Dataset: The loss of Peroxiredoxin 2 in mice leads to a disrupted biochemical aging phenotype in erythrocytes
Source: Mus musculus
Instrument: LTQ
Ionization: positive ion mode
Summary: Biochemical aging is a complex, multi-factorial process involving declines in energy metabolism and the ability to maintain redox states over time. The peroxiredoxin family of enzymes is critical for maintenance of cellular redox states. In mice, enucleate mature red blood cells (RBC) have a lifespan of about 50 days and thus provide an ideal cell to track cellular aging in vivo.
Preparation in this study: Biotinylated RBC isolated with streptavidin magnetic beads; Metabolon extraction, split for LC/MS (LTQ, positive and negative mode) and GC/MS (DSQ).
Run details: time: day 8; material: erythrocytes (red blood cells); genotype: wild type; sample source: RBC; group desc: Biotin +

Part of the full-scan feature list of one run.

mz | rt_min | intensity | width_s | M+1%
136.9 | 0.53 | 7.7e4 | 4 | -
151.0 | 0.56 | 1.5e5 | 4 | -
105.0 | 0.56 | 1.0e5 | 4 | 13
147.2 | 0.57 | 1.5e5 | 2 | 15
146.2 | 0.58 | 9.8e4 | 5 | -
378.7 | 0.62 | 1.5e5 | 4 | -
446.7 | 0.62 | 1.4e5 | 4 | 10
410.6 | 0.63 | 1.5e5 | 4 | 9
598.6 | 0.63 | 1.4e5 | 3 | 15
750.5 | 0.63 | 8.5e4 | 4 | 26
107.0 | 0.64 | 8.4e5 | 4 | 2
190.9 | 0.64 | 6.0e5 | 3 | -
242.9 | 0.64 | 4.1e5 | 4 | 4
123.0 | 0.64 | 3.8e5 | 3 | -
258.9 | 0.64 | 3.3e5 | 3 | 5
326.7 | 0.64 | 3.2e5 | 4 | 6
168.8 | 0.64 | 2.4e5 | 4 | -
478.7 | 0.64 | 2.1e5 | 4 | -
462.7 | 0.64 | 2.1e5 | 4 | -
342.7 | 0.64 | 2.0e5 | 3 | -
546.6 | 0.64 | 1.9e5 | 3 | 21
614.6 | 0.64 | 1.8e5 | 3 | 14
274.9 | 0.64 | 1.6e5 | 3 | 5
530.7 | 0.64 | 1.5e5 | 4 | 10
682.5 | 0.64 | 1.4e5 | 3 | -
698.5 | 0.64 | 1.3e5 | 3 | -
562.6 | 0.64 | 1.2e5 | 4 | 19
630.5 | 0.64 | 1.2e5 | 3 | 19
514.7 | 0.64 | 1.1e5 | 4 | 10
494.6 | 0.64 | 9.9e4 | 3 | 12
666.6 | 0.64 | 9.6e4 | 4 | 24
766.5 | 0.64 | 8.6e4 | 3 | 28
193.0 | 0.64 | 8.2e4 | 4 | 12
782.4 | 0.64 | 7.3e4 | 3 | 26
714.5 | 0.64 | 7.1e4 | 3 | 28
189.2 | 0.64 | 1.2e6 | 2 | -
175.0 | 0.64 | 5.3e5 | 4 | 7
310.8 | 0.64 | 3.0e5 | 4 | 7
159.0 | 0.64 | 2.7e5 | 5 | -
226.9 | 0.64 | 2.6e5 | 4 | -
